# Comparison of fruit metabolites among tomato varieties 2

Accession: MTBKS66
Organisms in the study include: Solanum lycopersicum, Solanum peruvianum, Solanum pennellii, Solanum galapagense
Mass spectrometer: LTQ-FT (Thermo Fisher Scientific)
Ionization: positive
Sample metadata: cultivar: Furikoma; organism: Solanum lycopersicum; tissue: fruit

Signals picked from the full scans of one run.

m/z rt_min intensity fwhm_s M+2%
198.185 8.56 1.5e4 12 -
427.030 8.56 5.5e3 37 -
402.088 8.59 1.3e4 5 -
224.185 8.61 6.2e3 28 -
907.928 8.61 6.0e3 21 -
230.991 8.64 4.8e4 14 -
409.019 8.64 3.2e4 44 -
437.104 8.64 8.0e3 14 -
342.085 8.64 4.8e3 16 -
287.107 8.67 4.0e3 9 -
234.061 8.70 3.7e4 10 -
402.088 8.70 1.7e4 35 -
810.374 8.70 8.5e3 38 -
404.035 8.70 7.5e3 33 -
239.212 8.70 6.4e3 23 -
1101.731 8.70 3.3e3 14 -
294.264 8.73 2.4e4 83 -
540.946 8.76 1.6e4 57 -
198.185 8.76 1.3e4 21 -
438.980 8.79 1.9e4 19 -
252.217 8.79 1.3e4 19 -
308.092 8.82 6.0e4 9 -
230.991 8.82 4.3e4 10 -
245.077 8.82 2.2e4 12 -
207.159 8.82 1.2e4 17 -
325.043 8.82 6.2e3 21 -
287.162 8.82 3.9e3 21 -
234.061 8.85 3.5e4 12 -
308.088 8.85 7.2e3 31 -
609.239 8.85 4.7e3 31 -
427.017 8.85 4.1e3 17 -
377.036 8.85 3.4e3 12 -
195.089 8.88 1.0e4 17 -
785.313 8.88 5.9e3 17 -
234.058 8.88 4.3e3 18 -
177.039 8.90 1.3e4 30 -
500.118 8.90 1.2e4 23 -
252.217 8.90 9.9e3 29 -
589.083 8.90 6.2e3 27 -
407.043 8.90 5.6e3 30 -
